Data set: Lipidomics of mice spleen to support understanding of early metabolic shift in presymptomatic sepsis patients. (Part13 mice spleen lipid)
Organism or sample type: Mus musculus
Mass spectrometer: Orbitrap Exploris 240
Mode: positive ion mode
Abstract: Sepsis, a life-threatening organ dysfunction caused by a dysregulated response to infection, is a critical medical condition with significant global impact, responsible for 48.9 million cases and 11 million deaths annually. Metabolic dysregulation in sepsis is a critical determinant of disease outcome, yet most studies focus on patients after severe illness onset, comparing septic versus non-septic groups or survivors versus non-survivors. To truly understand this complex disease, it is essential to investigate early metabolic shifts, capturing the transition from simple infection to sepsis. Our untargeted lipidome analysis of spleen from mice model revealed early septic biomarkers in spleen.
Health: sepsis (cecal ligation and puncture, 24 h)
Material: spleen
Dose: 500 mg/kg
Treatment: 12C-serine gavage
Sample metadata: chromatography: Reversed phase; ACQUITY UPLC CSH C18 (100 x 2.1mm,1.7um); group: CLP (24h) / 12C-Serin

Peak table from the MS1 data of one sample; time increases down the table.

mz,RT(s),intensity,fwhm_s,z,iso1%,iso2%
616.719,76,2.5e5,12,-,-,-
359.125,76,2.4e5,5,-,-,-
732.547,76,6.3e5,4,1,37,-
386.282,76,2.4e5,3,-,-,-
215.083,76,2.3e5,3,-,-,-
341.247,77,6.9e5,11,1,28,-
616.050,77,3.9e5,9,3,98,-
702.537,77,3.5e5,9,1,37,-
381.240,77,3.1e5,9,1,35,-
548.386,78,1.5e6,4,1,30,-
688.521,78,1.1e6,4,1,34,-
424.363,78,9.9e5,6,1,21,-
284.331,78,9.0e5,4,1,16,-
492.324,78,5.0e5,4,1,27,-
475.297,78,4.7e5,4,1,45,-
621.476,78,4.5e5,4,1,35,-
404.316,78,2.6e5,5,1,29,-
282.905,78,2.2e5,16,-,-,-
658.510,78,5.0e5,9,1,33,-
506.360,78,3.9e5,4,1,31,-
370.295,78,2.7e5,5,-,-,-
644.495,79,1.4e6,4,1,34,-
363.311,79,6.8e5,6,1,25,-
333.241,79,5.6e5,3,1,20,-
384.395,79,2.7e5,9,-,-,-
293.247,80,1.5e6,4,1,22,-
614.484,80,6.0e5,9,1,41,-
524.335,80,3.4e5,4,1,34,-
594.353,80,3.0e5,5,-,-,-
505.268,80,2.1e5,3,-,-,-
606.309,80,4.0e5,4,-,-,-
380.337,80,3.9e5,7,1,31,-
462.298,80,3.6e5,4,1,28,-
504.344,80,3.0e5,3,-,-,-
298.347,80,2.9e5,3,1,33,-
560.311,80,2.8e5,3,-,-,-
442.368,80,2.7e5,3,1,38,-
447.100,80,2.6e5,3,-,-,-
600.468,81,2.1e6,4,1,33,8
518.322,81,1.8e6,3,1,26,-
634.291,81,6.1e5,3,1,31,-
285.221,81,5.1e5,4,1,18,-
580.292,81,4.5e5,5,1,25,-
482.137,81,2.6e5,3,1,39,-
478.329,81,2.5e5,3,-,-,-
317.247,82,1.4e6,5,1,21,-
302.305,82,9.0e5,4,1,22,-
357.240,82,5.4e5,4,1,22,-
534.295,82,3.0e5,3,-,-,-
466.142,82,2.4e5,3,-,-,-
380.316,82,2.2e5,3,-,-,-
277.216,82,6.6e5,6,-,-,-
286.310,82,5.9e5,3,-,-,-
570.458,82,5.8e5,12,1,34,-
319.284,82,4.6e5,6,-,-,-
594.377,82,4.3e5,9,-,-,-
354.300,82,4.2e5,4,-,-,-
410.411,82,3.1e5,6,-,-,-
331.224,82,2.9e5,5,-,-,-
674.440,82,2.4e5,3,-,-,-
309.242,83,1.9e6,6,1,21,-
449.079,83,6.4e5,3,-,-,-
251.047,83,3.4e5,3,-,-,-
598.387,83,3.0e5,3,-,-,-
382.331,83,2.7e5,3,-,-,-
431.068,84,4.2e5,5,-,-,-
444.369,84,3.5e5,6,-,-,-
270.316,84,1.6e6,3,1,28,-
526.431,84,6.8e5,9,1,27,-
528.393,85,1.3e6,5,-,-,-
512.185,85,1.1e6,5,-,-,-
219.174,85,6.3e5,4,-,-,-
552.196,85,6.0e5,6,-,-,-
227.450,85,4.3e5,5,-,-,-
629.195,85,2.4e5,6,-,-,-
282.051,86,1.9e6,4,-,-,-
207.033,86,1.7e6,3,-,-,-
449.115,86,1.6e6,3,1,20,-
375.096,86,1.4e6,5,-,-,-
203.086,86,1.4e6,5,-,-,-
342.337,86,1.2e6,3,-,-,-
226.042,86,1.2e6,4,-,-,-
341.109,86,1.0e6,3,-,-,-
250.038,86,9.3e5,4,-,-,-
462.146,86,8.0e5,3,-,-,-
505.083,86,6.6e5,5,-,-,-
438.379,86,5.8e5,13,-,-,-
241.074,86,5.6e5,3,-,-,-
229.001,86,5.1e5,5,-,-,-
623.064,86,4.7e5,4,-,-,-
209.011,86,4.3e5,3,-,-,-
516.043,86,4.3e5,4,-,-,-
267.036,86,4.1e5,4,-,-,-
616.461,86,3.8e5,7,-,-,-
214.918,86,3.2e5,52,-,-,-
267.000,86,3.0e5,4,-,-,-
256.300,86,2.4e6,4,1,27,-
494.173,86,2.1e6,5,1,46,25
283.048,86,1.1e6,4,-,-,-
283.031,86,1.1e6,3,-,-,-
